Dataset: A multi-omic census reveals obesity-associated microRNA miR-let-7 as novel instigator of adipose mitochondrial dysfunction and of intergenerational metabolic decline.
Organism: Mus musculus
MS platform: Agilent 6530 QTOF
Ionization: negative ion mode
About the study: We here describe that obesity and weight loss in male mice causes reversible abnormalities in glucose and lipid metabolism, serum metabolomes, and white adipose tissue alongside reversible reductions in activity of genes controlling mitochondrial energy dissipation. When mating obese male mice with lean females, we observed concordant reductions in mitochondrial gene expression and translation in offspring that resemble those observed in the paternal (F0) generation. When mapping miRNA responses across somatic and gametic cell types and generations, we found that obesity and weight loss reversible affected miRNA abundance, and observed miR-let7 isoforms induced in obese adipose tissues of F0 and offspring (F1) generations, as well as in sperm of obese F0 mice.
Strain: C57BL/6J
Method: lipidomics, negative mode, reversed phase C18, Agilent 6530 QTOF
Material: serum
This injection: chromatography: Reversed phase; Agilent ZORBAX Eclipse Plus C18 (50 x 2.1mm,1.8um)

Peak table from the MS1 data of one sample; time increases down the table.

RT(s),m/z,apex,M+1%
314,135.027,2.1e3,-
314,292.021,1.7e3,-
314,292.054,1.5e3,-
314,750.508,1.2e3,54
315,998.565,2.3e3,50
316,172.029,2.2e3,-
316,186.037,1.6e3,-
316,744.508,1.4e3,61
316,1022.566,1.4e3,54
317,1625.152,1.5e3,-
317,1028.583,1.4e3,57
317,202.029,1.3e3,-
317,1004.582,3.0e3,50
317,221.003,1.2e3,-
317,236.972,1.1e3,-
318,872.588,1.7e3,57
318,212.096,1.4e3,-
318,902.591,1.3e3,-
318,301.004,1.1e3,-
318,768.550,3.0e3,-
318,219.004,1.3e3,-
318,150.995,1.1e3,-
319,447.342,2.5e3,32
319,896.569,2.0e3,-
319,203.026,1.7e3,-
319,1626.164,1.6e3,69
319,353.210,1.4e3,-
320,594.507,1.7e3,-
320,365.262,1.7e3,-
320,269.088,1.8e3,-
320,769.555,1.6e3,-
320,309.178,1.4e3,-
320,200.054,1.2e3,-
320,696.497,1.1e3,-
321,171.131,1.7e3,-
321,852.581,1.3e3,-
321,878.535,1.2e3,-
321,353.205,1.2e3,-
322,577.444,2.1e3,43
322,742.560,1.9e3,-
322,563.429,1.3e3,48
322,832.588,1.2e3,-
323,972.593,3.0e3,66
323,920.562,1.4e3,52
323,1024.578,1.3e3,-
323,897.575,1.2e3,-
323,1650.163,1.1e3,96
323,1030.601,2.1e3,-
324,284.264,1.4e3,-
324,202.031,1.2e3,-
324,644.542,1.2e3,-
324,698.517,1.1e3,-
324,927.518,1.6e3,-
324,291.006,1.6e3,-
324,739.806,1.2e3,-
324,138.018,1.1e3,-
325,1030.595,2.0e3,60
325,902.518,2.0e3,63
325,225.003,1.9e3,-
325,1468.888,1.4e3,76
325,209.003,1.2e3,-
325,847.535,1.1e3,-
325,113.099,1.1e3,-
326,1000.580,1.8e3,71
326,288.015,1.6e3,-
326,927.594,1.4e3,-
326,708.496,1.1e3,-
326,157.081,1.1e3,-
326,197.045,2.2e3,-
326,171.129,1.7e3,-
326,1088.600,1.6e3,66
326,285.177,1.6e3,-
326,507.355,1.4e3,-
326,276.993,1.2e3,-
326,1082.586,1.1e3,65
327,285.181,1.6e3,-
327,1164.583,1.1e3,48
327,335.029,1.1e3,-
327,217.117,2.0e3,-
327,269.243,1.8e3,-
327,341.111,1.6e3,-
328,224.022,2.5e3,-
328,422.124,1.2e3,-
328,469.025,1.9e3,-
328,722.510,1.3e3,49
329,912.591,2.1e3,67
329,734.509,2.3e3,61
329,800.580,1.6e3,-
329,815.621,1.2e3,-
330,770.518,1.9e3,44
330,1602.168,1.3e3,84
330,253.031,1.2e3,-
330,195.082,1.3e3,-
330,579.400,1.2e3,46
330,449.150,1.2e3,-
331,579.393,1.1e3,-
332,511.347,1.8e3,-
332,309.175,1.8e3,-
332,447.202,1.1e3,-
333,1660.174,1.7e3,-
333,297.084,1.1e3,-
333,796.545,1.8e3,45
333,212.095,1.5e3,-
334,288.006,1.4e3,-
334,977.584,2.0e3,48
334,1661.175,1.8e3,57
334,916.591,1.3e3,-
335,802.593,2.8e3,63
335,135.027,1.7e3,-
335,928.538,1.3e3,-
335,886.568,1.1e3,-
336,958.971,1.1e3,-
336,121.031,1.3e3,-
336,435.344,1.2e3,-
337,197.048,2.3e3,-
337,795.555,1.8e3,-
337,283.028,2.3e3,-
337,1059.589,1.3e3,-
338,876.554,1.4e3,-
338,983.010,1.2e3,-
338,195.079,1.5e3,-
338,908.598,1.5e3,56
338,116.970,1.3e3,-
338,254.218,1.2e3,-
338,365.031,1.1e3,-
339,726.586,2.4e3,60
339,786.607,2.2e3,55
339,1058.586,1.9e3,-
339,269.091,1.8e3,-
339,209.002,1.6e3,-
339,1140.587,1.5e3,53
339,101.006,1.4e3,-
339,575.431,1.3e3,-
339,852.587,1.1e3,-
339,1146.603,1.1e3,-
339,841.597,2.3e3,-
339,241.214,1.8e3,-
339,644.527,1.7e3,-
340,1064.600,2.6e3,55
340,856.602,2.5e3,51
340,728.525,2.3e3,43
340,309.174,1.8e3,-
340,388.028,1.3e3,-
341,453.391,2.2e3,37
341,551.029,1.4e3,-
341,563.464,1.3e3,45
341,292.030,1.2e3,-
341,373.009,1.7e3,-
341,880.599,1.3e3,58
342,225.002,2.2e3,-
342,217.121,2.1e3,-
342,253.029,1.9e3,-
342,269.244,1.9e3,-
342,422.129,1.5e3,-
342,806.581,1.4e3,-
342,456.993,1.2e3,-
342,291.005,2.8e3,-
342,341.110,2.0e3,-
342,101.001,1.7e3,-
342,61.987,1.7e3,-
342,276.990,1.6e3,-
342,174.000,1.2e3,-
343,780.514,2.2e3,59
343,545.012,1.7e3,-
343,306.024,2.7e3,-
343,335.031,1.8e3,-
343,718.528,1.7e3,29
343,647.455,1.1e3,-
343,738.509,1.1e3,-
343,297.079,1.1e3,-
344,992.525,2.1e3,61
344,858.528,1.9e3,55
344,221.003,1.3e3,-
344,288.011,1.5e3,-
344,577.444,1.3e3,-
345,752.525,3.1e3,43
345,876.609,2.6e3,53
345,1090.617,2.4e3,64
345,572.478,1.7e3,44
345,340.123,1.5e3,-
345,269.086,1.9e3,-
345,100.999,1.6e3,-
345,968.522,1.3e3,-
345,934.613,1.3e3,60
346,650.497,1.7e3,57
346,886.529,1.5e3,-
346,788.621,1.3e3,67
346,1166.602,1.3e3,54
346,319.231,1.1e3,-
346,778.591,2.1e3,58
346,782.529,1.5e3,42
347,283.028,2.1e3,-
347,1084.601,1.8e3,69
347,353.207,1.4e3,-
348,292.036,1.5e3,-
348,912.560,1.4e3,-
348,582.507,1.4e3,-
348,821.574,2.2e3,-
348,822.563,1.8e3,50
348,219.002,1.2e3,-
